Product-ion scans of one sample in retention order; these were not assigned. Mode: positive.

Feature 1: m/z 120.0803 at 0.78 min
119.031;1644|119.090;1671|119.972;1750|120.014;1167|120.081;9999

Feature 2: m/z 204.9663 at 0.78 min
159.087;1383|170.071;1284|188.072;9999|189.075;839

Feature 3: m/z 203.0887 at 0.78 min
163.939;1121|170.987;1145|188.067;3271|203.089;9999

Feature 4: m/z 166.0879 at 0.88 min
84.960;396|107.047;431|120.079;7426|124.086;331|125.982;261|131.056;366|143.998;316|149.053;456
150.066;276|166.085;9999

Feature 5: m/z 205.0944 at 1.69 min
131.074;716|132.081;1250|144.079;943|147.038;704|151.068;909|170.057;943|176.982;761|188.070;9999
189.076;943|205.096;3613

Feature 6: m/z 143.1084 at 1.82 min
84.954;1006|85.065;1564|113.964;1815|125.095;4497|143.106;9999

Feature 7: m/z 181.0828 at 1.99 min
105.032;1400|135.076;826|141.958;995|157.964;877|159.966;303|162.063;877|164.984;607|165.116;1045
181.081;9999

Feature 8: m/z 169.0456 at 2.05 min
81.939;1896|111.054;6736|116.969;3263|133.101;5473|141.057;9999

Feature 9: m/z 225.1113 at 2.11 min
99.113;1700|150.019;1907|155.065;1788|167.069;2668|182.988;1173|207.057;2170|207.097;1407|207.146;939
225.107;9999

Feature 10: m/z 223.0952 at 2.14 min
116.002;268|121.014;438|157.020;730|163.107;572|177.049;584|187.117;693|198.956;499|218.029;596
223.097;9999

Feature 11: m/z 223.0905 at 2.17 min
161.058;668|161.996;711|193.051;868|204.009;626|205.051;384|207.104;583|223.091;9999

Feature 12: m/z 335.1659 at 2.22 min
123.041;629|137.057;834|167.066;1003|217.049;604|263.049;580|263.142;701|316.100;447|316.170;532
331.210;411|335.167;9999

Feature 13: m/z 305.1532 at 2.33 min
99.077;1690|122.035;1197|126.053;1737|137.060;9999|152.066;1948|227.179;1197|241.084;1314|256.965;1314
272.106;1291|303.128;2324

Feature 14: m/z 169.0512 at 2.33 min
109.028;1111|111.010;343|125.053;234|126.029;261|141.054;1056|151.032;245|151.049;305|154.087;98
169.048;9999

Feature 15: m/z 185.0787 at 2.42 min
125.059;1257|127.058;1528|139.043;1257|153.062;948|160.961;890|163.110;1450|166.093;1199|167.105;909
181.967;851|185.081;9999

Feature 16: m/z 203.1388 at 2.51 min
95.969;1291|143.075;2614|143.107;1556|173.055;1556|176.016;2119|186.132;464|203.137;9999

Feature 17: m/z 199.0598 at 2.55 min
95.051;1680|109.062;1760|123.043;4345|140.046;3867|156.072;1947|163.067;1706|171.031;2346|173.078;2746
176.974;2507|199.056;9999

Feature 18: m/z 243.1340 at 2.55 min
109.064;3999|117.091;2450|132.103;9999|167.077;1700|197.130;2400

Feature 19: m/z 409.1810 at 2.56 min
140.066;751|220.097;807|226.127;612|251.130;862|264.127;876|291.080;1251|345.098;1001|366.088;654
393.225;584|409.179;9999

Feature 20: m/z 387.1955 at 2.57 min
95.083;1784|123.062;1202|135.117;3332|165.019;1384|169.019;1348|207.136;9999|217.086;947|225.151;1439
248.067;1001|371.213;947

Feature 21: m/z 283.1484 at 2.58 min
95.050;666|101.062;735|132.104;1020|183.107;898|218.887;599|249.085;776|265.141;2123|266.152;1197
281.141;925|283.149;9999

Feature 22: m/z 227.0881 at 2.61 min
122.103;1058|155.067;3676|181.048;3376|182.051;1360|184.966;1058|193.120;1310|204.969;1158|205.969;1360
225.148;1284|227.087;9999

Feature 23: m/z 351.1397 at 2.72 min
109.067;1999|151.101;2246|171.036;2420|186.926;2070|204.969;1825|211.028;1859|220.059;2280|285.045;2280
349.122;2351|351.143;9999

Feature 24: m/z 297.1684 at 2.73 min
167.072;2170|176.077;3603|181.059;2248|185.103;2325|203.076;2248|221.083;2325|245.120;5312|257.244;2712
295.179;2829|297.168;9999

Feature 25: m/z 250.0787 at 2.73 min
133.043;7363|168.103;8886|188.124;6249|193.018;6528|205.089;6113|209.110;9999|221.139;6943|223.059;7499
247.080;9027

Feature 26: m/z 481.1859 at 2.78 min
124.042;2401|137.056;4731|167.069;4336|233.141;2688|237.090;3298|249.097;2258|265.088;5019|285.110;3047
297.122;5268|315.120;9999

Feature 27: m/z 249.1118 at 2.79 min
161.098;1263|167.078;1083|173.129;962|175.105;1534|188.071;2391|205.082;1308|207.018;1008|207.117;962
231.211;1218|249.109;9999

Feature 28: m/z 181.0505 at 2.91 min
97.063;1356|141.967;1631|153.057;1100|154.023;373|162.061;1139|181.047;9999

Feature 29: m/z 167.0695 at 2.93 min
102.967;1289|107.085;1661|144.000;1977|149.132;1776|151.094;1003|152.051;1518|162.011;1748|167.069;9999

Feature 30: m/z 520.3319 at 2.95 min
201.092;5433|202.094;4971|219.105;7282|267.157;6240|284.173;4104|329.137;4451|343.096;4971|503.307;6989
504.310;9999|505.308;4451

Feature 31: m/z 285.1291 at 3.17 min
99.046;7795|127.148;4537|161.059;7795|185.154;6397|225.119;6049|225.155;5815|244.091;5582|259.054;7442
262.944;6164|278.131;9999

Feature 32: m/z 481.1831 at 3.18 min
137.061;9999|151.041;6830|152.040;1974|181.050;4589|265.081;2927|285.116;2993|297.111;4523|298.108;3835
315.123;2173|433.170;2173

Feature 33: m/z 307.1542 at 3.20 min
107.072;1068|126.096;621|221.152;621|239.108;919|289.174;845|290.216;621|291.052;621|304.106;733
305.248;621|307.153;9999

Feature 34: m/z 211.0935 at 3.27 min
109.102;2856|119.085;1028|123.082;972|133.101;1142|136.128;1448|150.058;1581|167.073;1200|175.145;2267
193.157;3142|211.091;9999

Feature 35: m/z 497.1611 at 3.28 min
179.112;503|215.058;503|253.042;546|276.054;525|290.261;539|307.152;1042|357.119;914|358.113;716
437.146;829|497.160;9999

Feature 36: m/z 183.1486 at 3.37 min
85.068;1062|97.968;773|123.041;1227|127.118;855|137.057;538|156.137;6718|159.968;1669|165.003;951
165.088;869|183.151;9999

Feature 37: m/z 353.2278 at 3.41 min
109.030;1161|111.113;1016|138.102;1034|151.076;1125|293.199;980|335.225;1143|351.183;1833|351.223;2069
351.342;1016|353.226;9999

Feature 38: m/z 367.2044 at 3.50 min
205.129;820|217.128;962|223.126;995|249.150;1094|251.127;4978|307.094;973|309.166;886|349.203;886
365.194;1761|367.209;9999

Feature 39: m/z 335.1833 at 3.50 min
111.085;1241|145.090;1337|151.094;1360|191.112;1241|235.046;1504|257.065;1409|263.092;2314|299.145;1241
319.203;1575|335.179;9999

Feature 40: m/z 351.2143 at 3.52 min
133.073;381|145.048;476|158.992;403|201.057;388|253.108;403|277.106;469|283.029;498|293.171;732
333.213;637|351.212;9999

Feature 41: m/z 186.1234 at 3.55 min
89.041;1308|93.040;2395|115.056;1393|117.978;1838|145.107;1838|157.064;1308|163.114;9999|164.125;1365

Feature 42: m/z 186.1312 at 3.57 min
95.015;1476|114.975;1615|127.077;1866|127.095;1699|128.099;1727|145.103;2812|163.112;9999|181.125;4150
181.964;2033|186.130;8354

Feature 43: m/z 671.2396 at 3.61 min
181.048;9999|182.049;1095|199.057;1546|255.050;406|326.098;440|343.103;5346|344.104;1456|357.155;469
527.151;378|669.359;367

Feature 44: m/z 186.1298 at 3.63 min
99.067;948|113.028;2040|127.095;3332|141.956;948|163.112;9999|169.080;460|169.116;1265|177.021;1897
181.129;2270|186.128;2788

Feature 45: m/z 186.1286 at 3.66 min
93.032;1597|127.095;1081|128.076;1769|128.100;663|133.098;1817|139.109;1720|145.104;1302|163.113;9999
181.122;2358|186.129;8183

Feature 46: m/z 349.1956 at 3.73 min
166.052;487|205.008;487|205.082;525|251.166;441|258.092;433|313.166;920|315.183;555|331.181;464
347.171;1095|349.196;9999

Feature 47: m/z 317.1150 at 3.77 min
107.048;9999|171.003;1930|182.997;2988|219.116;1553|249.023;1788|251.096;1788|280.193;1600|283.180;2047
291.041;2329|317.111;4846

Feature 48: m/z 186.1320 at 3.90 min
83.088;719|127.074;740|127.092;2749|145.100;1057|163.116;9999|164.117;1311|167.104;1332|181.046;676
181.125;2357|186.131;5551

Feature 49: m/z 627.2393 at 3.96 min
191.071;1882|195.067;2656|209.080;9999|210.085;2158|263.099;3044|287.084;1753|313.095;2287|417.149;2362
418.151;1439|625.342;1439

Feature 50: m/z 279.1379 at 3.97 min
183.076;815|199.074;876|200.079;1326|207.072;803|223.072;985|237.088;985|245.147;803|246.103;1095
261.128;1374|279.140;9999

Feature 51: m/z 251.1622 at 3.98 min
138.054;712|191.105;592|205.020;918|207.159;688|251.161;9999

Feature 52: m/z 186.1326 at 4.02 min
81.002;465|95.015;457|99.064;541|127.093;937|145.104;2035|145.971;541|163.115;8505|164.118;839
181.124;5776|186.131;9999

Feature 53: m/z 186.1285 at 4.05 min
99.061;933|121.069;1094|127.092;1034|139.080;738|145.098;890|163.115;9999|164.116;746|181.124;3654
182.128;942|186.131;7675

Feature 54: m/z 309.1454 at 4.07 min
111.083;2479|159.088;2724|173.103;3088|189.090;3130|215.076;2357|231.173;2357|233.153;2927|251.128;2357
278.117;2602|309.150;9999

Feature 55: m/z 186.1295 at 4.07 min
91.042;367|107.949;297|145.105;1610|146.958;1625|163.115;9999|164.119;522|169.117;692|181.130;3969
182.137;635|186.129;8744

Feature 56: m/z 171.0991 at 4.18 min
88.952;1027|99.043;2676|101.020;1648|102.025;435|108.086;886|111.046;2939|111.083;576|125.163;451
133.976;280|171.100;9999

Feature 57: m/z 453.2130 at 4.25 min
133.084;2311|178.120;1369|223.111;1139|265.158;1089|309.165;2145|393.238;1072|407.162;1337|433.265;1155
451.262;7968|453.208;9999

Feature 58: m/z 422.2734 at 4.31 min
189.112;1731|227.131;840|245.137;2861|249.155;840|367.251;903|369.232;966|387.236;9999|388.243;2058
405.253;1531|420.245;1117

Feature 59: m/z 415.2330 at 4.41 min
95.045;1584|125.094;1492|189.111;2937|211.109;1422|257.106;1538|275.080;1422|297.119;1584|361.238;2075
383.366;1632|415.228;9999

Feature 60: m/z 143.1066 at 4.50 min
125.095;518|143.105;9999

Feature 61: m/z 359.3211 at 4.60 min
99.077;368|109.098;253|139.110;249|152.108;217|162.075;296|240.231;9999|241.236;1483|291.084;209
325.202;209|359.326;7485

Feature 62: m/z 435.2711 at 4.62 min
172.125;545|191.140;765|227.118;584|235.067;555|245.065;679|304.119;622|377.230;823|417.255;1100
433.263;2717|435.270;9999

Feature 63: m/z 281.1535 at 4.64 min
99.040;9231|109.098;9688|197.067;8302|207.084;8764|211.072;8920|221.093;8151|245.127;7840|263.158;9231
269.069;9999|277.088;7996

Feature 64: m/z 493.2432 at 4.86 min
143.088;1072|149.132;1315|181.049;1349|209.119;1124|209.150;986|211.130;1072|239.168;1539|277.178;1177
391.184;1142|493.246;9999

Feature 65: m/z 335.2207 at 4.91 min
203.058;1140|221.045;1118|250.251;1140|268.266;1053|280.238;1053|298.280;1184|317.206;2566|333.166;1644
333.215;987|335.217;9999

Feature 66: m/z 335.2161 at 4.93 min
95.085;1198|97.066;998|201.112;691|217.045;752|243.141;1321|249.107;799|287.929;1213|315.050;968
316.275;922|335.217;9999

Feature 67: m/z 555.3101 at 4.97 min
93.072;1268|111.077;1717|151.113;1308|177.103;1350|181.124;2004|281.121;1227|537.330;1697|553.257;2250
553.367;2107|555.312;9999

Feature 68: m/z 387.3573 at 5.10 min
88.076;613|113.056;1495|119.049;3440|180.078;719|249.116;2042|267.120;2656|268.264;8871|269.268;2531
282.179;678|387.356;9999

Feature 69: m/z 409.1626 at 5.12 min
95.049;962|97.062;1238|167.102;962|224.095;1041|230.031;1218|239.085;1572|331.189;1218|336.202;1120
374.246;962|409.166;9999

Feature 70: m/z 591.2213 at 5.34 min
137.058;1760|175.073;3091|177.092;1265|189.090;2068|203.105;2167|205.053;2123|247.059;9999|327.150;1409
385.219;1442|591.223;1892

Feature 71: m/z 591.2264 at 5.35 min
137.058;5991|175.071;1910|189.091;2912|203.109;3025|227.128;1614|233.092;1521|247.060;9999|248.062;1521
327.160;2932|555.305;1670

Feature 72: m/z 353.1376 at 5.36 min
151.069;1709|183.108;1681|189.110;1623|214.078;1482|244.220;1452|257.168;1452|275.171;1709|313.132;2108
351.199;2734|353.134;9999

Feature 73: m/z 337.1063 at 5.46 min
121.102;1571|151.093;1752|199.098;1692|275.192;1631|293.198;1661|293.217;2085|318.208;2961|321.232;2145
335.222;4682|337.106;9999

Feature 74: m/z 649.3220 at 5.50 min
99.043;941|215.121;1030|249.114;1897|281.144;912|379.145;1177|423.192;1074|463.229;912|647.338;1573
647.370;1691|649.323;9999

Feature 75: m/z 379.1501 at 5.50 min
110.062;888|204.049;1075|267.180;1246|279.150;763|290.904;841|331.235;872|343.245;1044|377.177;981
377.232;1339|379.153;9999

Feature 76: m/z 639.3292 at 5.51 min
133.111;1595|271.180;1595|357.208;1553|379.162;1723|437.217;2362|623.388;1553|637.333;1701|637.371;1809
637.423;2595|639.329;9999

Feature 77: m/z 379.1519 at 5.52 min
125.092;3569|209.134;1741|217.046;1741|293.207;1770|294.210;1681|315.235;1622|336.982;1858|369.191;1651
377.290;1564|379.148;9999

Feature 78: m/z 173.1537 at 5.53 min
89.061;5639|90.905;1946|98.105;1811|101.064;2685|136.123;3154|137.096;1241|173.156;9999

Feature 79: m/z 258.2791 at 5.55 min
109.098;675|141.087;870|164.152;792|165.093;779|207.053;701|225.149;597|241.265;662|242.286;637
243.126;649|258.282;9999

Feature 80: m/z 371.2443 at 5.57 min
107.084;2856|123.081;2123|171.102;3142|189.111;6367|235.092;2123|250.236;2204|268.279;3796|317.213;2490
369.202;2654|371.244;9999

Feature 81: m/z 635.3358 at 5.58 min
133.085;7556|167.111;6258|229.071;6258|249.106;6419|296.176;6097|447.236;9999|461.247;5688|616.368;4878
632.399;5526|633.357;8936

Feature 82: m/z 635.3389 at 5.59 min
125.057;645|205.125;510|235.128;532|249.112;818|249.148;908|311.288;488|448.237;720|575.047;495
633.360;803|635.340;9999

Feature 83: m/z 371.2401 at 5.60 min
93.071;9999|95.086;7083|125.059;7496|139.149;9442|189.107;7637|271.154;7637|309.945;7778|315.266;8053
350.104;9167|369.271;9442

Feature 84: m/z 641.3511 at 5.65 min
171.102;2968|227.129;9999|397.222;3781|398.233;2284|415.228;3274|416.239;2690|453.243;4389|455.263;3630
623.343;6244|625.357;3376

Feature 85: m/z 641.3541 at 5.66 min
153.094;2485|164.118;1761|227.126;9999|228.135;3444|245.068;1330|311.151;1350|397.225;3269|415.234;2152
453.248;6440|623.349;3679

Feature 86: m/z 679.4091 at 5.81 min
143.105;509|175.121;567|205.156;605|249.106;773|250.110;509|491.308;1333|492.315;959|676.394;669
677.362;2215|679.419;9999

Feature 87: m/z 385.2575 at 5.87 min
97.060;689|167.012;871|183.103;936|217.149;780|233.188;806|263.127;767|327.086;1209|328.077;754
341.156;702|385.255;9999

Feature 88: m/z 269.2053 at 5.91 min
93.069;1144|183.144;1417|207.213;1008|253.082;1335|269.206;9999

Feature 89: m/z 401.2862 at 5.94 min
133.087;566|263.073;602|265.157;687|271.150;795|296.297;915|297.300;1518|382.200;566|399.185;1903
399.354;771|401.283;9999

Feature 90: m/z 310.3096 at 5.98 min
121.097;1258|125.093;2417|166.165;1390|193.193;1987|241.262;1523|251.128;2086|282.315;2517|293.206;1192
310.307;9999

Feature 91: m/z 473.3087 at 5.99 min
95.084;875|162.136;680|213.129;690|219.145;999|243.092;638|279.104;577|313.217;1555|319.157;824
438.311;649|473.309;9999

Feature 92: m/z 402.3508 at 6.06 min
120.104;279|167.107;247|174.131;211|199.020;295|283.262;5688|284.268;1120|317.093;203|359.222;275
383.278;299|402.357;9999

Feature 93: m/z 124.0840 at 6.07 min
113.393;389|124.088;9999

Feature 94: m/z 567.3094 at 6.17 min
105.066;831|137.092;736|158.080;726|194.125;673|228.073;778|261.040;778|379.212;1178|379.243;1009
565.564;799|567.311;9999

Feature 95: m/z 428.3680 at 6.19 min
103.047;502|113.053;679|123.058;590|165.085;485|204.093;485|277.170;566|288.217;526|309.278;6425
310.289;874|428.370;9999

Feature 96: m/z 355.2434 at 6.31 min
95.018;1105|110.106;1548|113.076;1071|217.068;1071|256.205;1122|277.081;1071|295.142;1105|314.291;1207
353.362;2041|355.241;9999

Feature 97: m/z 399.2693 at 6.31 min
201.127;499|213.041;647|255.085;741|296.292;660|309.284;1374|310.306;862|323.253;525|359.169;472
381.290;539|399.269;9999

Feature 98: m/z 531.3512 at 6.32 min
171.107;1752|189.109;2135|227.120;2365|343.245;3840|369.227;1966|371.253;2981|387.236;2780|513.348;3025
514.346;2519|531.348;9999

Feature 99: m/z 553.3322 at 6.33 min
182.097;816|211.095;661|227.196;1043|251.203;651|365.223;1002|381.256;692|409.221;1188|497.244;599
551.356;806|553.335;9999

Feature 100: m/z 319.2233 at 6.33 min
165.163;4314|263.169;9999|277.180;7844

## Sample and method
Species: Homo sapiens
Mass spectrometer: maXis
Preparation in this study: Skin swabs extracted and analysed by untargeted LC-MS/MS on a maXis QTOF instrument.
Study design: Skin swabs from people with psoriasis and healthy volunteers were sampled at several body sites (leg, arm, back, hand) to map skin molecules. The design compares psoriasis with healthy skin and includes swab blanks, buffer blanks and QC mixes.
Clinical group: psoriasis
Material: skin swab
Title: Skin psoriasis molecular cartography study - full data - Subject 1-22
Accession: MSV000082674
